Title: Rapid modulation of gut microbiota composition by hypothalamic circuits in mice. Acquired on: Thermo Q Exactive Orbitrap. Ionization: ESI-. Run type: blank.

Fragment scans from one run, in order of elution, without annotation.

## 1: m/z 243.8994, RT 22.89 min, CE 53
<peak_mz>209.430 162.695 145.318 89.927 83.714 74.293 66.036 61.988 60.457</peak_mz>
<intensity>6 5 5 6 5 5 5 100 4</intensity>

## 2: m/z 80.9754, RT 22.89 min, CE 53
<peak_mz>76.008 64.354 62.748 61.353</peak_mz>
<intensity>96 93 100 82</intensity>

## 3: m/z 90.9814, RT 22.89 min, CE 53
<peak_mz>86.951 63.927</peak_mz>
<intensity>88 100</intensity>

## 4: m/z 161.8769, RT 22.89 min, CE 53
<peak_mz>161.878 143.867 50.192 50.190</peak_mz>
<intensity>53 100 22 25</intensity>

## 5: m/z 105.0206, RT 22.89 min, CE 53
<peak_mz>91.991 59.014 55.797</peak_mz>
<intensity>12 100 5</intensity>

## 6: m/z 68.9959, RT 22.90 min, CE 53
<peak_mz>62.830 58.425 50.724</peak_mz>
<intensity>83 100 74</intensity>

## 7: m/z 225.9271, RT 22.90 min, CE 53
<peak_mz>192.196 170.001 91.990 61.988</peak_mz>
<intensity>9 11 19 100</intensity>

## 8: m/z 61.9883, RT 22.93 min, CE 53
<peak_mz>61.988</peak_mz>
<intensity>100</intensity>

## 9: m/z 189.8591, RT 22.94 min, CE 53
<peak_mz>189.859 161.877 143.867 61.988</peak_mz>
<intensity>5 41 60 100</intensity>

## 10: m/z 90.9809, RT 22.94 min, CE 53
<peak_mz>71.573 67.050 64.417 60.786</peak_mz>
<intensity>100 98 75 84</intensity>

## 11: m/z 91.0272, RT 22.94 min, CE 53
<peak_mz>67.243 54.659</peak_mz>
<intensity>100 89</intensity>

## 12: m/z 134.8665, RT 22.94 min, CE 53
<peak_mz>134.867 92.026 89.025 65.015 61.079</peak_mz>
<intensity>100 84 34 35 11</intensity>

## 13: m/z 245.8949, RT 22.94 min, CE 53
<peak_mz>208.226 179.893 172.854 156.870 91.991 90.921 84.046 61.988</peak_mz>
<intensity>3 3 2 3 5 3 2 100</intensity>

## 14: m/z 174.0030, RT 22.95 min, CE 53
<peak_mz>128.037 123.776 91.467 62.871 61.988 60.988</peak_mz>
<intensity>12 11 10 8 100 8</intensity>

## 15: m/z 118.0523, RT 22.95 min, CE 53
<peak_mz>113.921 91.992 91.767 82.578 59.751</peak_mz>
<intensity>89 95 100 77 82</intensity>

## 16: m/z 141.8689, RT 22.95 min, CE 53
<peak_mz>121.810 115.419 111.086 105.663 92.641 68.895 64.219</peak_mz>
<intensity>97 100 85 83 78 80 78</intensity>

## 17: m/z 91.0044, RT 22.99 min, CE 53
<peak_mz>77.963 60.095 56.621 50.455</peak_mz>
<intensity>100 92 93 83</intensity>

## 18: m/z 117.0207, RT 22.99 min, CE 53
<peak_mz>111.047 99.927 84.579 73.030 72.840 68.343</peak_mz>
<intensity>24 61 26 100 25 26</intensity>

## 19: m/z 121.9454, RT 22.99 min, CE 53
<peak_mz>106.626 61.988 51.230</peak_mz>
<intensity>11 100 11</intensity>

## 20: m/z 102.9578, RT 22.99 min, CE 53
<peak_mz>75.816 50.512</peak_mz>
<intensity>99 100</intensity>

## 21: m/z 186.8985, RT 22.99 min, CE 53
<peak_mz>186.899 184.194 122.895 91.990 61.988 61.079</peak_mz>
<intensity>9 7 37 15 100 6</intensity>

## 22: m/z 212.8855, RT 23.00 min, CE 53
<peak_mz>184.903 120.900 91.994 91.989 80.001 61.988</peak_mz>
<intensity>15 100 32 28 14 98</intensity>

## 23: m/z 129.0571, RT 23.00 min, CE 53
<peak_mz>93.409 91.991 87.377 84.944 80.672 71.508 53.464</peak_mz>
<intensity>34 53 32 100 32 32 30</intensity>

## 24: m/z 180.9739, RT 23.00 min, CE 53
<peak_mz>122.518 115.777 112.630 103.748 99.395 95.240 92.026 91.993 70.351 69.159 65.871 54.426</peak_mz>
<intensity>60 55 70 52 68 71 100 58 56 49 50 44</intensity>

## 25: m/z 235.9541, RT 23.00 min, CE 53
<peak_mz>199.675 195.869 184.708 114.780 91.992 67.874 65.510 61.988 52.363 51.468</peak_mz>
<intensity>13 13 12 13 28 12 10 100 11 9</intensity>

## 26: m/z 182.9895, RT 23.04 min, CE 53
<peak_mz>112.987 68.996</peak_mz>
<intensity>24 100</intensity>

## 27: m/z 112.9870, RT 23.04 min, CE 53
<peak_mz>112.987 91.989 68.996</peak_mz>
<intensity>4 3 100</intensity>

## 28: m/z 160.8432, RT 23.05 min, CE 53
<peak_mz>160.844 145.434 145.040 112.533 78.892 72.668 62.669</peak_mz>
<intensity>100 4 4 4 3 4 4</intensity>

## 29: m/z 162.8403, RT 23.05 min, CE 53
<peak_mz>162.840 91.993 84.984 61.988</peak_mz>
<intensity>100 6 3 18</intensity>

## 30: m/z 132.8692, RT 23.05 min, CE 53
<peak_mz>132.869 113.412 96.582 94.695 69.171 68.996 68.362 60.651 57.569</peak_mz>
<intensity>100 14 15 15 13 54 13 12 14</intensity>

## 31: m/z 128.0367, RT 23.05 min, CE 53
<peak_mz>115.324 91.993 84.944 72.092</peak_mz>
<intensity>21 49 100 28</intensity>

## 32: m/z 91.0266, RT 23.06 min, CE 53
<peak_mz>85.620 83.432 81.509 76.953 70.132 69.723 56.758</peak_mz>
<intensity>90 100 83 81 81 89 80</intensity>

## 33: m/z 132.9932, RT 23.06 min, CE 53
<peak_mz>126.312 91.991 68.996 57.456 50.452</peak_mz>
<intensity>33 28 100 23 21</intensity>

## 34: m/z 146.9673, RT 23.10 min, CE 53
<peak_mz>61.988</peak_mz>
<intensity>100</intensity>

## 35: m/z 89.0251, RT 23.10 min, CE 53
<peak_mz>89.025 78.099 71.252 71.014 69.465 59.311 51.418 51.366</peak_mz>
<intensity>100 2 3 2 2 2 2 2</intensity>

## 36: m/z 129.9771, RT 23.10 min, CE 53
<peak_mz>101.005 91.990 91.960 80.935 61.988</peak_mz>
<intensity>2 3 2 2 100</intensity>

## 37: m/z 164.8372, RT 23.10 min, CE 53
<peak_mz>164.837 116.893 96.961 91.991</peak_mz>
<intensity>100 12 15 15</intensity>

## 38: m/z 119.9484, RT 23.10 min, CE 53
<peak_mz>104.690 91.993 84.048 80.265 72.626 71.333 69.655 61.988 55.523 54.340</peak_mz>
<intensity>4 5 5 4 4 3 3 100 4 3</intensity>

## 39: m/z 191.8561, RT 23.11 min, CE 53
<peak_mz>163.875 145.864 91.993 61.988</peak_mz>
<intensity>27 34 5 100</intensity>

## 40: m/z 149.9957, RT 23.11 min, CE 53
<peak_mz>147.303 113.150 111.734 101.619 83.014 56.642</peak_mz>
<intensity>96 85 76 100 79 73</intensity>

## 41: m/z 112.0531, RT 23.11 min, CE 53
<peak_mz>112.053 93.432 74.701 62.493 59.758 54.503</peak_mz>
<intensity>100 13 12 11 11 10</intensity>

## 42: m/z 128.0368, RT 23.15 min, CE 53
<peak_mz>128.037 115.100 91.992 89.110</peak_mz>
<intensity>100 4 5 4</intensity>

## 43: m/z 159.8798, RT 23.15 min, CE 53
<peak_mz>159.881 141.870 106.860 91.993 76.100 61.989</peak_mz>
<intensity>60 100 13 14 13 60</intensity>

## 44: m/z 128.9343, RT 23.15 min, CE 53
<peak_mz>124.018 91.992 84.944 73.953 69.048</peak_mz>
<intensity>27 37 100 24 21</intensity>

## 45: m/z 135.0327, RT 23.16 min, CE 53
<peak_mz>135.033 92.026 91.993 89.025 85.118 83.906 66.010 65.015</peak_mz>
<intensity>82 100 16 35 12 10 19 35</intensity>

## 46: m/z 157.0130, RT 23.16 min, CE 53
<peak_mz>99.166 89.025 82.385 72.324 54.569</peak_mz>
<intensity>53 100 48 45 39</intensity>

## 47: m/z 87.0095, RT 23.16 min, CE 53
<peak_mz>77.901 63.542 53.774</peak_mz>
<intensity>97 100 96</intensity>

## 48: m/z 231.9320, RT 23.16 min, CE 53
<peak_mz>176.229 99.927 91.994 91.989 86.886 61.988</peak_mz>
<intensity>9 10 9 12 8 100</intensity>

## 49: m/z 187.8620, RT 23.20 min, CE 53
<peak_mz>187.863 159.880 141.869 61.988</peak_mz>
<intensity>6 40 63 100</intensity>

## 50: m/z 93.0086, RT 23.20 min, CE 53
<peak_mz>85.301 80.330 73.091 65.760 55.168</peak_mz>
<intensity>88 95 100 89 88</intensity>

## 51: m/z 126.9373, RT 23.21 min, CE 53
<peak_mz>91.989 82.947 65.904</peak_mz>
<intensity>22 100 14</intensity>

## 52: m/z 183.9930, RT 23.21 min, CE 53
<peak_mz>113.991 91.990 69.999 68.996 57.976</peak_mz>
<intensity>19 11 41 100 10</intensity>

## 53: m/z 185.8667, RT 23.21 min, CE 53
<peak_mz>157.885 139.874 119.089 107.947 91.990 71.988 61.988 57.976</peak_mz>
<intensity>68 64 14 18 19 15 100 16</intensity>

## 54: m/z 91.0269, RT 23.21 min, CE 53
<peak_mz>70.190 64.850</peak_mz>
<intensity>76 100</intensity>

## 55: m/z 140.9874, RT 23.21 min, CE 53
<peak_mz>133.391 88.019 69.313 63.716 62.006 62.003 61.181 60.155 59.302 50.369</peak_mz>
<intensity>100 84 77 88 86 85 84 78 76 74</intensity>

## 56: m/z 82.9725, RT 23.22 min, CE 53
<peak_mz>75.837 74.361 68.925 65.102 54.021 50.345 50.235</peak_mz>
<intensity>97 100 96 96 89 75 92</intensity>

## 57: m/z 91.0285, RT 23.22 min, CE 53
<peak_mz>86.922 83.934 83.047 82.019 79.909 76.932 75.090 74.101 70.935 64.914 63.943 60.022 57.994 53.037 52.978 50.025</peak_mz>
<intensity>98 86 100 96 85 85 95 79 95 77 81 69 77 79 82 76</intensity>

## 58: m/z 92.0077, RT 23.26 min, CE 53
<peak_mz>57.233 52.464 51.995</peak_mz>
<intensity>100 93 97</intensity>

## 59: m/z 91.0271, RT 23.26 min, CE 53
<peak_mz>86.708 80.371 57.751 55.656</peak_mz>
<intensity>100 93 93 74</intensity>

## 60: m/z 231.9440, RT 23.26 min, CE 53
<peak_mz>201.903 137.885 131.068 99.927 91.990 89.049 75.998 61.988</peak_mz>
<intensity>8 8 7 15 11 6 7 100</intensity>

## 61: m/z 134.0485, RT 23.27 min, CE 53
<peak_mz>134.049 107.037 88.957 65.014</peak_mz>
<intensity>100 47 31 30</intensity>

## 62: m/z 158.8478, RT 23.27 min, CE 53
<peak_mz>158.848 152.742 121.421 90.454 71.636 69.521 66.265 66.261</peak_mz>
<intensity>100 54 54 53 57 51 50 50</intensity>

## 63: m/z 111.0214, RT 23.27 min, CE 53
<peak_mz>91.990 80.994 56.016 51.955</peak_mz>
<intensity>100 70 68 64</intensity>
